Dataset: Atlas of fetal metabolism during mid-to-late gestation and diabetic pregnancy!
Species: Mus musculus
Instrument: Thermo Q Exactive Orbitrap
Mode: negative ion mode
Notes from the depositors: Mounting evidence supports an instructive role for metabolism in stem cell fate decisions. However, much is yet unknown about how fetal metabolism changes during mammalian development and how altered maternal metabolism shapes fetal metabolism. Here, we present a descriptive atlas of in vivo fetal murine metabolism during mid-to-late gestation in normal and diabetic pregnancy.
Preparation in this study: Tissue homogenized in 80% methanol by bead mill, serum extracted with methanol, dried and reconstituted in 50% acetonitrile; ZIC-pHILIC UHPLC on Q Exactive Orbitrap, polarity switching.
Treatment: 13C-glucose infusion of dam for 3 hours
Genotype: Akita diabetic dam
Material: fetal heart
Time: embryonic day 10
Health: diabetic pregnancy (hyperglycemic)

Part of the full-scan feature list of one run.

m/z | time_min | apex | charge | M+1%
350.8707 | 15.46 | 1.5e5 | - | -
416.8425 | 15.46 | 1.5e5 | - | -
394.8509 | 15.46 | 9.6e4 | - | -
250.9209 | 15.46 | 7.2e4 | - | -
352.8947 | 15.46 | 6.2e4 | - | -
434.8430 | 15.46 | 5.7e4 | - | -
370.8730 | 15.46 | 5.7e4 | - | -
418.8667 | 15.46 | 4.9e4 | - | -
239.9297 | 15.46 | 4.8e4 | - | -
500.8142 | 15.46 | 4.2e4 | - | -
330.8810 | 15.46 | 3.9e4 | - | -
368.8693 | 15.46 | 3.6e4 | - | -
304.9017 | 15.46 | 3.5e4 | - | -
448.8375 | 15.46 | 3.5e4 | - | -
238.9132 | 15.46 | 3.3e4 | - | -
146.9652 | 15.46 | 3.3e4 | - | -
417.9759 | 15.46 | 2.6e4 | - | -
238.8917 | 15.46 | 2.1e4 | - | -
291.8957 | 15.51 | 1.3e5 | - | -
356.8855 | 15.51 | 1.2e5 | - | -
344.8774 | 15.51 | 1.2e5 | - | -
397.8596 | 15.51 | 1.2e5 | - | -
364.8733 | 15.51 | 1.1e5 | - | -
303.9028 | 15.51 | 1.1e5 | - | -
450.8425 | 15.51 | 1.1e5 | - | -
336.8893 | 15.51 | 1.0e5 | - | -
417.8563 | 15.51 | 8.6e4 | - | -
311.8916 | 15.51 | 8.6e4 | - | -
373.8857 | 15.51 | 8.6e4 | - | -
436.8450 | 15.51 | 5.1e4 | - | -
384.8766 | 15.51 | 4.9e4 | - | -
258.9097 | 15.51 | 4.8e4 | - | -
101.9798 | 15.51 | 4.4e4 | - | -
840.6992 | 15.51 | 4.4e4 | - | -
283.9070 | 15.51 | 3.5e4 | - | -
432.8590 | 15.51 | 2.8e4 | - | -
318.8885 | 15.51 | 2.6e4 | - | -
145.9700 | 15.51 | 1.5e4 | - | -
409.8677 | 15.57 | 9.8e4 | - | -
548.8169 | 15.57 | 8.4e4 | - | -
495.8363 | 15.57 | 7.7e4 | - | -
442.8528 | 15.57 | 7.1e4 | - | -
515.8315 | 15.57 | 6.7e4 | - | -
556.8067 | 15.57 | 6.7e4 | - | -
523.8203 | 15.57 | 6.6e4 | - | -
462.8500 | 15.57 | 6.6e4 | - | -
503.8245 | 15.57 | 6.3e4 | - | -
505.8346 | 15.57 | 5.9e4 | - | -
470.8383 | 15.57 | 5.3e4 | - | -
366.8863 | 15.57 | 5.2e4 | - | -
419.8676 | 15.57 | 4.1e4 | - | -
628.7712 | 15.57 | 3.9e4 | - | -
406.8705 | 15.57 | 2.4e4 | - | -
768.7347 | 15.63 | 3.4e4 | - | -
91.0390 | 15.63 | 2.7e4 | - | -
791.7398 | 15.68 | 2.8e5 | - | -
983.6723 | 15.68 | 1.5e5 | - | -
707.7698 | 15.68 | 1.4e5 | - | -
182.9556 | 15.68 | 1.2e5 | - | -
719.2635 | 15.68 | 1.1e5 | - | -
817.3984 | 15.68 | 7.6e4 | - | -
877.7083 | 15.74 | 2.2e5 | - | -
754.0825 | 15.74 | 1.9e5 | - | -
844.7235 | 15.74 | 1.9e5 | - | -
767.4152 | 15.74 | 1.8e5 | - | -
895.3678 | 15.74 | 1.1e5 | - | -
134.9846 | 15.74 | 1.1e5 | - | -
873.3797 | 15.74 | 1.1e5 | - | -
686.2768 | 15.74 | 9.7e4 | - | -
613.2981 | 15.74 | 9.6e4 | - | -
749.7613 | 15.74 | 9.4e4 | - | -
292.9092 | 15.74 | 7.3e4 | - | -
724.7714 | 15.74 | 6.2e4 | - | -
855.7263 | 15.74 | 5.9e4 | - | -
655.2898 | 15.74 | 5.8e4 | - | -
633.2947 | 15.74 | 4.1e4 | - | -
632.7923 | 15.79 | 3.8e5 | 1 | 23
738.7572 | 15.79 | 3.7e5 | - | -
82.9734 | 15.79 | 3.6e5 | - | -
188.9284 | 15.79 | 3.3e5 | - | -
100.9810 | 15.79 | 2.5e5 | - | -
802.7400 | 15.79 | 2.2e5 | - | -
100.9809 | 15.79 | 2.0e5 | - | -
897.7062 | 15.79 | 1.7e5 | - | -
666.2812 | 15.79 | 1.7e5 | 2 | 60
838.0574 | 15.79 | 1.7e5 | - | -
99.0416 | 15.79 | 1.6e5 | - | -
696.7748 | 15.79 | 1.5e5 | - | -
185.0333 | 15.79 | 1.4e5 | - | -
760.7525 | 15.79 | 1.4e5 | - | -
188.9253 | 15.79 | 1.3e5 | - | -
580.3126 | 15.79 | 1.1e5 | 2 | 57
648.1186 | 15.79 | 9.4e4 | - | -
560.3164 | 15.79 | 7.7e4 | - | -
178.9749 | 15.79 | 6.2e4 | - | -
683.7734 | 15.79 | 5.2e4 | - | -
228.9224 | 15.85 | 3.6e5 | - | -
771.7438 | 15.85 | 3.5e5 | - | -
122.9757 | 15.85 | 2.6e5 | - | -
453.8503 | 15.85 | 2.4e5 | - | -
228.8389 | 15.85 | 2.4e5 | - | -
789.4041 | 15.85 | 2.1e5 | - | -
908.7067 | 15.85 | 2.1e5 | - | -
188.9558 | 15.85 | 2.0e5 | - | -
526.8284 | 15.85 | 2.0e5 | - | -
683.4400 | 15.85 | 2.0e5 | - | -
100.9705 | 15.85 | 1.8e5 | - | -
228.9167 | 15.85 | 1.8e5 | - | -
100.9913 | 15.85 | 1.7e5 | - | -
140.9324 | 15.85 | 1.6e5 | - | -
168.9724 | 15.85 | 1.5e5 | - | -
860.0473 | 15.85 | 1.3e5 | - | -
950.6876 | 15.85 | 1.2e5 | - | -
140.9715 | 15.85 | 1.2e5 | - | -
202.9523 | 15.85 | 9.3e4 | - | -
227.0150 | 15.85 | 7.9e4 | - | -
661.4486 | 15.85 | 7.7e4 | - | -
290.9328 | 15.85 | 7.0e4 | - | -
166.9269 | 15.85 | 7.0e4 | - | -
166.9703 | 15.85 | 5.9e4 | - | -
109.9849 | 15.85 | 5.8e4 | - | -
115.0003 | 15.85 | 5.5e4 | - | -
184.9514 | 15.85 | 5.4e4 | - | -
102.9888 | 15.89 | 3.8e5 | - | -
368.3840 | 15.89 | 3.7e5 | - | -
401.3702 | 15.89 | 3.6e5 | - | -
100.9956 | 15.89 | 3.3e5 | - | -
652.7898 | 15.89 | 3.2e5 | - | -
654.7879 | 15.89 | 2.9e5 | - | -
204.9702 | 15.89 | 2.8e5 | - | -
270.9792 | 15.89 | 2.4e5 | - | -
190.9545 | 15.89 | 2.4e5 | - | -
399.8841 | 15.89 | 2.4e5 | - | -
270.9429 | 15.89 | 2.3e5 | - | -
183.9835 | 15.89 | 2.3e5 | - | -
303.9097 | 15.89 | 2.2e5 | - | -
124.0006 | 15.89 | 2.1e5 | - | -
164.9774 | 15.89 | 2.0e5 | - | -
131.9669 | 15.89 | 1.9e5 | - | -
590.8148 | 15.89 | 1.9e5 | - | -
205.0067 | 15.89 | 1.8e5 | - | -
449.8613 | 15.89 | 1.7e5 | - | -
601.8054 | 15.89 | 1.5e5 | - | -
180.9604 | 15.89 | 1.5e5 | - | -
165.0139 | 15.89 | 1.5e5 | - | -
383.8895 | 15.89 | 1.4e5 | - | -
100.9787 | 15.89 | 1.4e5 | - | -
376.9072 | 15.89 | 1.3e5 | - | -
310.9355 | 15.89 | 1.3e5 | - | -
163.9935 | 15.89 | 1.3e5 | - | -
866.7168 | 15.89 | 1.3e5 | - | -
248.9970 | 15.89 | 1.2e5 | - | -
134.9720 | 15.89 | 1.2e5 | - | -
489.8538 | 15.89 | 1.1e5 | - | -
332.9014 | 15.89 | 1.0e5 | - | -
149.9776 | 15.89 | 9.5e4 | - | -
158.9880 | 15.89 | 8.8e4 | - | -
180.9257 | 15.89 | 8.2e4 | - | -
852.7166 | 15.89 | 7.2e4 | - | -
321.9150 | 15.89 | 6.2e4 | - | -
182.9471 | 15.89 | 6.0e4 | - | -
122.9703 | 15.95 | 3.5e5 | - | -
100.9880 | 15.95 | 3.5e5 | - | -
228.9414 | 15.95 | 3.3e5 | - | -
229.0245 | 15.95 | 3.2e5 | - | -
228.8956 | 15.95 | 2.8e5 | - | -
256.9272 | 15.95 | 2.5e5 | - | -
295.4056 | 15.95 | 2.5e5 | - | -
122.9478 | 15.95 | 2.3e5 | - | -
200.9569 | 15.95 | 2.3e5 | - | -
294.9212 | 15.95 | 2.3e5 | - | -
389.8776 | 15.95 | 2.1e5 | - | -
122.9839 | 15.95 | 2.1e5 | - | -
122.9605 | 15.95 | 2.0e5 | - | -
188.9032 | 15.95 | 1.9e5 | - | -
188.9763 | 15.95 | 1.9e5 | - | -
150.9617 | 15.95 | 1.7e5 | - | -
294.9178 | 15.95 | 1.6e5 | - | -
167.0139 | 15.95 | 1.6e5 | - | -
266.9296 | 15.95 | 1.5e5 | - | -
81.9899 | 15.95 | 1.5e5 | - | -
100.9717 | 15.95 | 1.5e5 | - | -
250.9401 | 15.95 | 1.4e5 | - | -
122.9787 | 15.95 | 1.4e5 | - | -
334.9176 | 15.95 | 1.3e5 | - | -
372.8935 | 15.95 | 1.3e5 | - | -
228.9092 | 15.95 | 1.3e5 | - | -
140.9589 | 15.95 | 1.2e5 | - | -
100.9888 | 15.95 | 1.1e5 | - | -
362.8917 | 15.95 | 1.1e5 | - | -
163.0147 | 15.95 | 1.0e5 | - | -
206.9809 | 15.95 | 9.5e4 | - | -
465.8554 | 15.95 | 9.1e4 | - | -
334.8312 | 15.95 | 8.9e4 | - | -
160.9640 | 15.95 | 8.0e4 | - | -
199.9551 | 15.95 | 8.0e4 | - | -
73.7261 | 15.95 | 7.7e4 | - | -
140.9544 | 15.95 | 7.3e4 | - | -
206.9907 | 15.95 | 7.1e4 | - | -
141.0000 | 15.95 | 6.7e4 | - | -
271.9382 | 15.95 | 6.1e4 | - | -
143.9907 | 15.95 | 5.5e4 | - | -
185.0277 | 15.95 | 5.2e4 | - | -
188.9459 | 15.99 | 3.1e5 | - | -
228.9575 | 15.99 | 3.1e5 | - | -
182.9884 | 15.99 | 3.0e5 | - | -
188.9731 | 15.99 | 1.8e5 | - | -
141.0218 | 15.99 | 1.8e5 | - | -
143.0317 | 15.99 | 1.7e5 | - | -
673.7661 | 15.99 | 1.7e5 | - | -
567.8015 | 15.99 | 1.5e5 | - | -
207.0278 | 15.99 | 1.4e5 | - | -
166.9352 | 15.99 | 1.4e5 | - | -
166.9639 | 15.99 | 1.4e5 | - | -
462.8688 | 15.99 | 1.3e5 | - | -
726.7487 | 15.99 | 1.2e5 | - | -
228.9777 | 15.99 | 1.2e5 | - | -
184.8999 | 15.99 | 1.2e5 | - | -
668.7638 | 15.99 | 1.0e5 | - | -
438.8657 | 15.99 | 7.7e4 | - | -
162.9369 | 15.99 | 7.3e4 | - | -
162.9037 | 15.99 | 6.8e4 | - | -
166.9855 | 15.99 | 6.6e4 | - | -
284.8986 | 15.99 | 6.2e4 | - | -
144.9559 | 15.99 | 6.2e4 | - | -
99.0052 | 15.99 | 5.5e4 | - | -
400.6539 | 15.99 | 5.5e4 | - | -
306.9224 | 15.99 | 5.1e4 | - | -
840.7003 | 16.05 | 3.9e5 | - | -
188.8695 | 16.05 | 3.1e5 | - | -
734.7354 | 16.05 | 3.1e5 | - | -
100.9943 | 16.05 | 2.9e5 | - | -
188.9654 | 16.05 | 2.6e5 | - | -
183.0245 | 16.05 | 2.5e5 | - | -
620.7842 | 16.05 | 2.5e5 | - | -
587.7976 | 16.05 | 2.4e5 | - | -
122.9858 | 16.05 | 2.2e5 | - | -
228.8918 | 16.05 | 1.9e5 | - | -
228.9661 | 16.05 | 1.8e5 | - | -
122.9581 | 16.05 | 1.7e5 | - | -
84.9896 | 16.05 | 1.3e5 | - | -
166.9793 | 16.05 | 1.2e5 | - | -
100.9776 | 16.05 | 1.2e5 | - | -
302.8910 | 16.05 | 1.1e5 | - | -
122.9492 | 16.05 | 1.1e5 | - | -
206.8691 | 16.05 | 1.0e5 | - | -
184.9394 | 16.05 | 8.7e4 | - | -
205.1595 | 16.05 | 7.4e4 | - | -
144.9933 | 16.05 | 4.8e4 | - | -
100.9573 | 16.11 | 3.7e5 | - | -
363.8603 | 16.11 | 3.6e5 | - | -
293.8991 | 16.11 | 3.6e5 | - | -
394.8604 | 16.11 | 3.5e5 | - | -
644.7451 | 16.11 | 3.1e5 | - | -
253.9064 | 16.11 | 2.8e5 | - | -
383.8566 | 16.11 | 2.4e5 | - | -
856.6738 | 16.11 | 2.2e5 | - | -
578.7731 | 16.11 | 2.0e5 | - | -
359.8711 | 16.11 | 1.8e5 | - | -
456.8598 | 16.11 | 1.7e5 | - | -
188.9079 | 16.11 | 1.7e5 | - | -
750.7090 | 16.11 | 1.6e5 | - | -
269.9014 | 16.11 | 1.4e5 | - | -
962.6391 | 16.11 | 1.1e5 | - | -
309.8942 | 16.11 | 1.0e5 | - | -
636.7579 | 16.11 | 1.0e5 | - | -
204.9054 | 16.11 | 9.7e4 | - | -
272.9014 | 16.11 | 6.6e4 | - | -
540.7798 | 16.11 | 6.1e4 | - | -
144.9285 | 16.11 | 6.0e4 | - | -
181.9467 | 16.11 | 5.7e4 | - | -
161.9568 | 16.16 | 3.4e5 | - | -
516.7985 | 16.16 | 3.4e5 | - | -
410.8346 | 16.16 | 2.9e5 | - | -
266.9142 | 16.16 | 2.5e5 | - | -
424.8295 | 16.16 | 2.0e5 | - | -
371.8472 | 16.16 | 1.7e5 | 1 | 26
138.9219 | 16.16 | 1.1e5 | - | -
318.9227 | 16.16 | 1.0e5 | - | -
138.9346 | 16.16 | 9.7e4 | - | -
872.6487 | 16.16 | 9.5e4 | - | -
477.8114 | 16.16 | 8.5e4 | - | -
350.8953 | 16.16 | 8.1e4 | - | -
583.7749 | 16.16 | 7.4e4 | - | -
203.9290 | 16.16 | 7.0e4 | - | -
244.8045 | 16.16 | 6.8e4 | - | -
622.7629 | 16.16 | 6.0e4 | - | -
638.7367 | 16.16 | 6.0e4 | - | -
388.8525 | 16.22 | 3.2e5 | - | -
244.9315 | 16.22 | 2.2e5 | - | -
554.7543 | 16.22 | 2.1e5 | - | -
238.8978 | 16.22 | 2.1e5 | - | -
488.7828 | 16.22 | 2.0e5 | - | -
158.9494 | 16.22 | 1.9e5 | - | -
426.8082 | 16.22 | 1.9e5 | - | -
116.9248 | 16.22 | 1.8e5 | - | -
306.8677 | 16.22 | 1.7e5 | - | -
344.8623 | 16.22 | 1.6e5 | - | -
660.7190 | 16.22 | 1.4e5 | - | -
269.8805 | 16.22 | 1.4e5 | - | -
204.9439 | 16.22 | 1.2e5 | - | -
594.7473 | 16.22 | 1.0e5 | - | -
204.9902 | 16.22 | 1.0e5 | - | -
766.6833 | 16.22 | 1.0e5 | - | -
472.8338 | 16.22 | 9.3e4 | - | -
474.8070 | 16.22 | 8.8e4 | - | -
888.6219 | 16.22 | 7.4e4 | - | -
360.8364 | 16.22 | 7.1e4 | - | -
391.8431 | 16.22 | 6.8e4 | - | -
180.9516 | 16.22 | 5.4e4 | - | -
224.9218 | 16.22 | 4.9e4 | - | -
556.7525 | 16.22 | 4.9e4 | - | -
204.8724 | 16.22 | 4.7e4 | - | -
641.7402 | 16.22 | 4.4e4 | - | -
490.7802 | 16.22 | 4.4e4 | - | -
260.9060 | 16.28 | 3.2e5 | - | -
74.9667 | 16.28 | 3.0e5 | - | -
464.7639 | 16.28 | 2.5e5 | - | -
404.8262 | 16.28 | 2.4e5 | - | -
532.7724 | 16.28 | 2.2e5 | - | -
278.8521 | 16.28 | 1.7e5 | - | -
238.8594 | 16.28 | 1.7e5 | - | -
344.8234 | 16.28 | 1.7e5 | - | -
358.7999 | 16.28 | 1.6e5 | - | -
398.7920 | 16.28 | 1.6e5 | - | -
298.8620 | 16.28 | 1.4e5 | - | -
138.9579 | 16.28 | 1.4e5 | - | -
440.8031 | 16.28 | 1.3e5 | - | -
548.7464 | 16.28 | 1.3e5 | - | -
570.7282 | 16.28 | 1.2e5 | - | -
278.9299 | 16.28 | 1.1e5 | - | -
115.9745 | 16.28 | 1.1e5 | - | -
138.9351 | 16.28 | 1.1e5 | - | -
138.9832 | 16.28 | 1.1e5 | - | -
322.8417 | 16.28 | 1.1e5 | - | -
163.9361 | 16.28 | 1.0e5 | - | -
676.6930 | 16.28 | 1.0e5 | - | -
504.7565 | 16.28 | 9.3e4 | - | -
782.6573 | 16.28 | 8.2e4 | - | -
141.9727 | 16.28 | 8.1e4 | - | -
798.6314 | 16.28 | 8.0e4 | - | -
442.7825 | 16.28 | 7.6e4 | - | -
97.9828 | 16.28 | 7.5e4 | - | -
204.8775 | 16.28 | 7.0e4 | - | -
203.9081 | 16.28 | 7.0e4 | - | -
904.5956 | 16.28 | 7.0e4 | - | -
488.8085 | 16.28 | 6.9e4 | - | -
262.9040 | 16.28 | 6.7e4 | - | -
159.0057 | 16.28 | 6.5e4 | - | -
218.9139 | 16.28 | 6.3e4 | - | -
284.8862 | 16.28 | 6.2e4 | - | -
610.7206 | 16.28 | 6.0e4 | - | -
72.9753 | 16.28 | 5.7e4 | - | -
242.8950 | 16.28 | 5.6e4 | - | -
654.7108 | 16.28 | 5.1e4 | - | -
98.9475 | 16.28 | 4.8e4 | - | -
285.8543 | 16.28 | 4.4e4 | - | -
138.9180 | 16.28 | 4.4e4 | - | -
390.8505 | 16.28 | 4.3e4 | - | -
406.8245 | 16.28 | 4.3e4 | - | -
115.0157 | 16.28 | 4.0e4 | - | -
615.7235 | 16.28 | 3.8e4 | - | -
156.9127 | 16.33 | 1.9e5 | - | -
116.9455 | 16.33 | 1.8e5 | - | -
172.9254 | 16.33 | 1.4e5 | - | -
138.9237 | 16.33 | 1.3e5 | - | -
116.9630 | 16.33 | 1.1e5 | - | -
116.9932 | 16.33 | 8.5e4 | - | -
254.8719 | 16.33 | 7.8e4 | - | -
420.8004 | 16.33 | 7.4e4 | - | -
216.9310 | 16.33 | 7.0e4 | - | -
182.9971 | 16.33 | 6.9e4 | - | -
586.7024 | 16.33 | 6.7e4 | - | -
466.7622 | 16.33 | 6.6e4 | - | -
138.9852 | 16.33 | 6.4e4 | - | -
182.9036 | 16.33 | 5.7e4 | - | -
72.9617 | 16.33 | 5.6e4 | - | -
493.7855 | 16.33 | 5.6e4 | - | -
116.9762 | 16.33 | 5.4e4 | - | -
204.9931 | 16.33 | 5.4e4 | - | -
100.9896 | 16.33 | 5.3e4 | - | -
116.9645 | 16.33 | 4.6e4 | - | -
692.6666 | 16.33 | 4.3e4 | - | -
212.9578 | 16.39 | 3.3e5 | - | -
116.9440 | 16.39 | 1.3e5 | - | -
100.9584 | 16.39 | 1.1e5 | - | -
116.9263 | 16.39 | 8.0e4 | - | -
138.8982 | 16.39 | 6.8e4 | - | -
116.9411 | 16.39 | 6.1e4 | - | -
150.9828 | 16.39 | 5.9e4 | - | -
190.9758 | 16.39 | 4.7e4 | - | -
607.7364 | 16.39 | 4.0e4 | - | -
72.9853 | 16.39 | 3.7e4 | - | -
182.9804 | 16.39 | 3.6e4 | - | -
713.7006 | 16.39 | 3.5e4 | - | -
702.7094 | 16.39 | 3.4e4 | - | -
230.9301 | 16.39 | 2.9e4 | - | -
125.0034 | 16.44 | 2.9e5 | - | -
182.8989 | 16.44 | 1.1e5 | - | -
116.9544 | 16.44 | 8.3e4 | - | -
